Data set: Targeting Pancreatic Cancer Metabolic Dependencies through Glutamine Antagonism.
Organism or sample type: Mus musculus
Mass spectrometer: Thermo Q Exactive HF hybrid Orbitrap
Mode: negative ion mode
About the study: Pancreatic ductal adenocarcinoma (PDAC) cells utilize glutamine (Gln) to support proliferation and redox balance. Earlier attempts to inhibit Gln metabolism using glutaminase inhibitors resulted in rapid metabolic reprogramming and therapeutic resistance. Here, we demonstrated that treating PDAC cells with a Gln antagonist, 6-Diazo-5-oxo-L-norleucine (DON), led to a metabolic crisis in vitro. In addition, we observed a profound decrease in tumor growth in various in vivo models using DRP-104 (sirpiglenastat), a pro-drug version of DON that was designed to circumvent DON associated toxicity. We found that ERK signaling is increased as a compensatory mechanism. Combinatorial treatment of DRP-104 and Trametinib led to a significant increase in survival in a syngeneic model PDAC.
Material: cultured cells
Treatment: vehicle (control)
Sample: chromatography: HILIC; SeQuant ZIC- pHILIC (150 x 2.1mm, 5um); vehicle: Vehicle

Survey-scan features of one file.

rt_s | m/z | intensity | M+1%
724 | 214.1060 | 2.6e4 | -
724 | 166.0930 | 2.5e4 | -
726 | 168.0416 | 4.7e4 | -
726 | 131.0342 | 3.7e4 | -
726 | 130.0861 | 3.4e4 | -
727 | 77.0273 | 1.1e5 | -
727 | 287.0488 | 8.9e4 | -
727 | 130.0498 | 8.9e4 | -
727 | 159.0215 | 5.2e4 | -
727 | 78.0835 | 4.3e4 | -
727 | 159.0292 | 3.8e4 | -
727 | 78.0601 | 3.3e4 | -
727 | 121.9895 | 2.9e4 | -
727 | 297.0697 | 2.7e4 | -
727 | 378.0252 | 2.7e4 | -
729 | 292.0592 | 1.1e5 | -
729 | 133.0258 | 9.4e4 | -
729 | 154.0111 | 9.2e4 | -
729 | 122.9840 | 7.5e4 | -
729 | 308.0978 | 6.6e4 | -
729 | 121.9631 | 5.8e4 | -
729 | 139.0439 | 4.9e4 | -
729 | 118.0497 | 3.7e4 | -
729 | 487.9333 | 3.6e4 | -
729 | 169.0977 | 2.6e4 | -
730 | 174.0808 | 6.9e4 | -
730 | 71.0127 | 6.5e4 | -
730 | 88.0539 | 6.3e4 | -
730 | 191.0188 | 6.1e4 | -
730 | 122.0081 | 5.4e4 | -
730 | 78.0588 | 5.0e4 | -
730 | 96.9855 | 4.9e4 | -
730 | 92.0621 | 4.0e4 | -
730 | 88.0246 | 3.2e4 | -
730 | 214.1038 | 3.2e4 | -
730 | 223.0272 | 2.8e4 | -
730 | 131.6714 | 2.6e4 | -
730 | 132.3882 | 2.5e4 | -
730 | 193.0349 | 2.5e4 | -
731 | 121.9862 | 8.2e4 | -
731 | 78.0595 | 5.5e4 | -
731 | 78.0827 | 5.3e4 | -
731 | 78.0717 | 4.6e4 | -
731 | 487.9427 | 3.6e4 | -
731 | 558.3004 | 2.7e4 | -
733 | 580.0435 | 5.0e4 | -
733 | 140.0705 | 3.4e4 | -
733 | 189.0400 | 3.1e4 | -
733 | 557.8227 | 2.7e4 | -
733 | 213.9904 | 2.7e4 | -
734 | 96.9759 | 7.0e4 | -
734 | 104.0146 | 2.7e4 | -
734 | 146.9960 | 2.6e4 | -
735 | 80.9639 | 1.3e5 | -
735 | 132.0025 | 1.3e5 | -
735 | 243.0266 | 1.2e5 | -
735 | 89.0415 | 6.2e4 | -
735 | 121.9823 | 4.3e4 | -
735 | 78.0691 | 3.8e4 | -
737 | 114.9350 | 1.4e5 | -
737 | 121.9841 | 6.1e4 | -
737 | 221.0657 | 2.6e4 | -
738 | 479.1270 | 4.3e4 | -
738 | 78.0821 | 4.1e4 | -
738 | 114.9005 | 3.8e4 | -
738 | 185.0812 | 3.4e4 | -
738 | 96.9861 | 3.2e4 | -
738 | 209.0116 | 2.7e4 | -
739 | 212.9618 | 1.3e5 | -
739 | 450.1719 | 7.8e4 | 18
739 | 326.9602 | 6.9e4 | -
739 | 401.0240 | 4.6e4 | -
739 | 428.0250 | 3.3e4 | -
739 | 513.1210 | 2.5e4 | -
739 | 478.0884 | 2.5e4 | -
740 | 269.0883 | 1.4e5 | 11
740 | 248.9829 | 1.0e5 | -
740 | 305.9810 | 4.4e4 | -
740 | 91.0055 | 3.0e4 | -
742 | 306.9883 | 1.3e5 | -
742 | 291.0826 | 1.0e5 | 11
742 | 94.9965 | 9.7e4 | -
742 | 94.9630 | 9.3e4 | -
742 | 163.0726 | 4.8e4 | -
742 | 459.0299 | 4.8e4 | -
742 | 384.9653 | 4.5e4 | -
742 | 306.1750 | 4.3e4 | -
742 | 536.0940 | 3.4e4 | -
742 | 121.9635 | 3.4e4 | -
742 | 487.0983 | 2.9e4 | -
743 | 134.0459 | 6.5e4 | -
743 | 169.0974 | 3.1e4 | -
743 | 167.0568 | 2.8e4 | -
744 | 247.0927 | 1.6e5 | 9
744 | 121.9867 | 5.1e4 | -
746 | 154.9463 | 1.2e5 | -
746 | 181.0134 | 9.7e4 | -
746 | 228.9480 | 7.3e4 | -
746 | 436.1559 | 4.1e4 | -
746 | 78.0823 | 3.4e4 | -
747 | 243.0978 | 1.3e5 | -
747 | 94.9625 | 9.7e4 | -
747 | 177.0397 | 3.8e4 | -
748 | 204.0505 | 6.0e4 | -
748 | 121.9853 | 5.9e4 | -
748 | 115.0203 | 4.7e4 | -
748 | 401.0048 | 3.9e4 | -
750 | 313.0435 | 6.8e4 | -
750 | 121.9841 | 4.8e4 | -
750 | 605.7997 | 4.0e4 | -
750 | 606.3378 | 3.5e4 | -
750 | 260.0229 | 3.4e4 | -
750 | 341.1078 | 2.5e4 | -
751 | 302.5327 | 1.7e5 | 6
751 | 80.9639 | 1.4e5 | -
751 | 210.0277 | 1.2e5 | -
751 | 628.0539 | 8.5e4 | -
751 | 605.8065 | 4.6e4 | -
751 | 209.0607 | 3.5e4 | -
751 | 78.0804 | 3.5e4 | -
751 | 232.0096 | 3.4e4 | -
751 | 121.9613 | 3.3e4 | -
751 | 78.0695 | 3.0e4 | -
752 | 94.9964 | 9.0e4 | -
752 | 606.3479 | 4.0e4 | -
754 | 68.0494 | 9.2e4 | -
754 | 493.0248 | 4.5e4 | -
754 | 91.0369 | 3.2e4 | -
754 | 122.0055 | 3.0e4 | -
754 | 149.0303 | 2.5e4 | -
755 | 280.0195 | 3.2e4 | -
756 | 322.0435 | 8.9e4 | -
756 | 115.0208 | 5.3e4 | -
756 | 122.0077 | 4.0e4 | -
756 | 511.1054 | 3.0e4 | -
757 | 460.0847 | 1.3e5 | 15
757 | 121.9638 | 4.2e4 | -
757 | 112.0176 | 3.7e4 | -
757 | 112.0602 | 2.9e4 | -
757 | 428.0354 | 2.8e4 | -
759 | 94.9624 | 8.8e4 | -
759 | 115.0650 | 5.6e4 | -
759 | 78.0589 | 4.8e4 | -
759 | 78.0817 | 4.4e4 | -
759 | 195.9997 | 3.7e4 | -
759 | 248.9717 | 3.3e4 | -
759 | 330.5737 | 3.1e4 | -
759 | 487.9384 | 2.8e4 | -
760 | 169.0292 | 1.3e5 | -
760 | 339.1000 | 1.0e5 | -
760 | 121.9654 | 5.2e4 | -
760 | 78.0830 | 4.9e4 | -
760 | 78.0605 | 3.9e4 | -
760 | 147.0608 | 2.5e4 | -
761 | 168.9497 | 1.4e5 | -
761 | 338.8745 | 1.2e5 | -
761 | 121.9868 | 7.5e4 | -
761 | 73.0283 | 6.8e4 | -
761 | 78.0598 | 5.1e4 | -
761 | 365.9985 | 4.8e4 | -
761 | 190.9717 | 4.4e4 | -
761 | 422.8997 | 3.2e4 | -
761 | 246.8969 | 2.8e4 | -
763 | 440.9102 | 6.7e4 | -
763 | 122.0085 | 5.3e4 | -
763 | 356.9985 | 5.0e4 | -
763 | 78.0717 | 4.9e4 | -
763 | 508.9856 | 4.1e4 | -
763 | 78.0828 | 4.0e4 | -
763 | 416.9650 | 3.7e4 | -
763 | 476.9311 | 2.9e4 | -
763 | 362.9338 | 2.7e4 | -
763 | 317.0273 | 2.6e4 | -
764 | 78.9453 | 1.1e5 | -
764 | 360.9697 | 1.0e5 | -
764 | 78.0606 | 4.4e4 | -
764 | 247.9665 | 4.2e4 | -
764 | 380.0772 | 3.9e4 | -
764 | 332.9301 | 3.0e4 | -
766 | 168.9510 | 1.0e5 | -
766 | 169.0305 | 8.0e4 | -
766 | 338.8780 | 7.9e4 | -
766 | 78.9709 | 6.7e4 | -
766 | 121.9876 | 6.3e4 | -
766 | 121.9889 | 4.6e4 | -
766 | 501.1071 | 4.2e4 | -
766 | 250.9386 | 3.6e4 | -
766 | 212.9538 | 3.5e4 | -
766 | 98.9725 | 3.5e4 | -
766 | 234.9127 | 3.2e4 | -
766 | 121.9670 | 2.6e4 | -
766 | 497.1002 | 2.5e4 | -
767 | 476.0730 | 1.2e5 | -
767 | 402.9214 | 7.2e4 | 22
767 | 175.0239 | 6.0e4 | -
767 | 326.9415 | 3.4e4 | -
767 | 172.0242 | 3.3e4 | -
767 | 342.9545 | 2.8e4 | -
767 | 229.9560 | 2.8e4 | -
767 | 171.0395 | 2.7e4 | -
768 | 114.9350 | 1.7e5 | -
768 | 450.1005 | 1.1e5 | 13
768 | 384.9111 | 6.4e4 | -
768 | 78.0727 | 3.5e4 | -
768 | 145.0128 | 2.9e4 | -
768 | 78.0612 | 2.8e4 | -
768 | 420.9319 | 2.6e4 | -
769 | 399.0448 | 6.2e4 | -
769 | 274.1036 | 5.2e4 | -
769 | 325.9436 | 3.2e4 | 30
771 | 94.9960 | 1.0e5 | -
771 | 171.0403 | 5.1e4 | -
773 | 127.9824 | 3.7e4 | -
773 | 172.9154 | 3.3e4 | -
773 | 185.0555 | 3.0e4 | -
775 | 94.9629 | 1.0e5 | -
775 | 96.9758 | 8.7e4 | -
775 | 145.0133 | 4.5e4 | -
775 | 138.9788 | 4.1e4 | -
776 | 232.9239 | 1.5e5 | -
776 | 173.9566 | 9.8e4 | -
776 | 384.9655 | 8.8e4 | 8
776 | 208.9336 | 5.3e4 | -
776 | 163.0726 | 5.3e4 | -
776 | 231.0264 | 4.4e4 | -
776 | 121.9859 | 3.8e4 | -
776 | 170.0196 | 3.2e4 | -
776 | 172.9991 | 3.2e4 | -
776 | 76.9569 | 2.8e4 | -
776 | 166.0153 | 2.6e4 | -
777 | 194.9390 | 5.2e4 | -
777 | 162.9588 | 5.0e4 | -
777 | 166.0926 | 3.0e4 | -
777 | 292.8905 | 2.8e4 | -
777 | 160.9610 | 2.5e4 | -
779 | 174.9537 | 5.3e4 | -
779 | 78.0829 | 2.9e4 | -
779 | 132.0294 | 2.8e4 | -
780 | 162.9594 | 4.4e4 | -
780 | 229.0736 | 3.9e4 | -
780 | 155.9462 | 3.7e4 | -
780 | 169.0974 | 3.7e4 | -
780 | 77.9684 | 3.6e4 | -
780 | 122.0067 | 2.9e4 | -
780 | 206.0460 | 2.8e4 | -
781 | 134.9717 | 3.3e4 | -
781 | 235.9526 | 2.9e4 | -
781 | 228.9311 | 2.8e4 | -
781 | 155.9455 | 2.6e4 | -
783 | 94.9960 | 1.2e5 | -
783 | 193.0345 | 5.8e4 | -
783 | 76.9810 | 3.1e4 | -
783 | 118.0495 | 2.6e4 | -
784 | 121.9846 | 4.5e4 | -
784 | 78.0717 | 4.0e4 | -
784 | 111.0074 | 3.9e4 | -
784 | 258.9202 | 3.2e4 | -
784 | 530.1705 | 3.0e4 | -
785 | 150.0298 | 1.0e5 | -
785 | 94.9623 | 1.0e5 | -
785 | 177.0397 | 4.9e4 | -
785 | 204.0506 | 3.3e4 | -
785 | 166.0139 | 3.3e4 | -
785 | 144.9810 | 2.7e4 | -
787 | 78.0820 | 5.4e4 | -
787 | 172.0241 | 5.2e4 | -
787 | 78.0593 | 5.0e4 | -
787 | 121.9630 | 4.8e4 | -
787 | 105.0364 | 4.8e4 | -
787 | 157.1228 | 3.3e4 | -
787 | 122.9662 | 2.9e4 | -
787 | 146.0163 | 2.7e4 | -
787 | 231.0150 | 2.5e4 | -
787 | 85.9983 | 2.5e4 | -
788 | 459.0294 | 5.1e4 | -
788 | 585.0575 | 3.9e4 | -
788 | 122.0110 | 3.4e4 | -
788 | 75.0076 | 3.2e4 | -
788 | 487.9523 | 3.2e4 | -
788 | 121.9939 | 2.6e4 | -
790 | 78.0600 | 6.6e4 | -
790 | 362.0497 | 5.7e4 | -
790 | 171.0049 | 3.4e4 | -
790 | 331.7473 | 3.3e4 | -
790 | 168.0492 | 3.2e4 | -
790 | 334.3782 | 3.1e4 | -
790 | 116.9272 | 2.6e4 | -
790 | 78.0947 | 2.5e4 | -
791 | 377.0220 | 1.2e5 | -
791 | 241.0110 | 9.6e4 | -
791 | 333.9538 | 7.5e4 | -
791 | 121.9859 | 7.3e4 | -
791 | 152.9944 | 6.2e4 | -
791 | 515.0087 | 5.5e4 | 19
791 | 195.9992 | 5.3e4 | -
791 | 331.6274 | 5.2e4 | -
791 | 78.9563 | 5.0e4 | -
791 | 334.4990 | 4.5e4 | -
791 | 167.0566 | 3.7e4 | -
791 | 371.0145 | 3.4e4 | -
791 | 233.1539 | 3.2e4 | -
791 | 100.9842 | 2.5e4 | -
791 | 161.0079 | 2.5e4 | -
791 | 121.9927 | 2.5e4 | -
792 | 689.1047 | 8.8e4 | 23
792 | 503.0561 | 7.2e4 | 12
792 | 411.0346 | 4.5e4 | -
792 | 78.0724 | 3.4e4 | -
793 | 121.9878 | 9.9e4 | -
793 | 94.9624 | 9.6e4 | -
793 | 122.0097 | 6.8e4 | -
793 | 78.0610 | 6.5e4 | -
793 | 437.0313 | 6.5e4 | -
793 | 194.9049 | 3.4e4 | -
795 | 203.8335 | 1.4e5 | -
795 | 191.0188 | 1.1e5 | 15
795 | 334.5000 | 5.3e4 | -
795 | 93.0175 | 4.0e4 | -
795 | 91.0048 | 4.0e4 | -
795 | 615.0685 | 3.5e4 | -
795 | 168.0494 | 2.7e4 | -
795 | 78.0933 | 2.6e4 | -
796 | 219.0613 | 1.7e5 | -
796 | 103.0023 | 1.5e5 | -
796 | 80.9639 | 1.4e5 | -
796 | 212.8338 | 1.1e5 | -
796 | 116.9331 | 7.9e4 | -
796 | 334.1717 | 7.9e4 | 21
796 | 78.0601 | 7.2e4 | -
796 | 78.0831 | 6.5e4 | -
796 | 185.0812 | 3.2e4 | -
797 | 121.9865 | 9.0e4 | -
797 | 78.0717 | 5.8e4 | -
797 | 157.1220 | 4.7e4 | -
797 | 91.0371 | 4.0e4 | -
797 | 258.9483 | 3.5e4 | -
797 | 474.9985 | 2.9e4 | -
798 | 453.0172 | 9.3e4 | -
798 | 336.9987 | 9.2e4 | -
798 | 265.1470 | 7.7e4 | -
798 | 82.9529 | 4.6e4 | -
798 | 114.9004 | 4.4e4 | -
798 | 300.9786 | 3.1e4 | -
798 | 165.9779 | 3.1e4 | -
798 | 142.0244 | 2.8e4 | -
798 | 78.0486 | 2.5e4 | -
800 | 454.9802 | 7.9e4 | -
800 | 236.9871 | 6.2e4 | -
800 | 91.0365 | 4.5e4 | -
800 | 489.0402 | 4.4e4 | -
800 | 163.0241 | 4.1e4 | -
800 | 112.9841 | 3.6e4 | -
800 | 294.8794 | 2.9e4 | -
800 | 509.0111 | 2.7e4 | -
801 | 252.9233 | 1.1e5 | -
801 | 416.9645 | 9.5e4 | -
801 | 121.9853 | 8.9e4 | -
801 | 312.8903 | 7.5e4 | -
801 | 122.0073 | 6.0e4 | -
801 | 78.0711 | 5.8e4 | -
801 | 519.0498 | 5.3e4 | -
801 | 378.9798 | 4.8e4 | -
801 | 386.9542 | 3.6e4 | -
801 | 182.9958 | 3.1e4 | -
801 | 472.9909 | 2.5e4 | -
801 | 175.9453 | 2.5e4 | -
802 | 96.9506 | 1.3e5 | -
802 | 78.0590 | 7.2e4 | -
802 | 78.0824 | 6.7e4 | -
802 | 552.9568 | 2.7e4 | -
802 | 174.9878 | 2.6e4 | -
802 | 431.0348 | 2.5e4 | -
804 | 326.9879 | 7.3e4 | -
804 | 380.9436 | 4.5e4 | -
804 | 236.9682 | 3.0e4 | -
804 | 327.0611 | 2.9e4 | -
805 | 339.1988 | 6.9e4 | 19
805 | 255.9120 | 6.0e4 | -
805 | 258.9454 | 4.5e4 | -
805 | 167.0013 | 2.9e4 | -
806 | 122.0104 | 3.9e4 | -
808 | 78.0824 | 7.7e4 | -
808 | 436.8263 | 7.3e4 | -
808 | 78.0705 | 7.2e4 | -
808 | 316.9532 | 6.2e4 | -
808 | 335.8781 | 5.3e4 | -
808 | 423.1597 | 3.5e4 | -
808 | 476.9561 | 3.1e4 | -
808 | 437.1753 | 2.5e4 | -
809 | 121.9851 | 1.1e5 | -
809 | 114.9805 | 6.8e4 | -
809 | 121.9631 | 6.5e4 | -
809 | 98.9724 | 6.0e4 | -
809 | 487.9417 | 5.7e4 | -
809 | 454.8371 | 4.8e4 | -
809 | 376.8345 | 4.3e4 | -
809 | 196.9498 | 3.4e4 | -
809 | 425.0376 | 3.3e4 | -
809 | 254.8379 | 3.0e4 | -
809 | 133.9880 | 2.5e4 | -
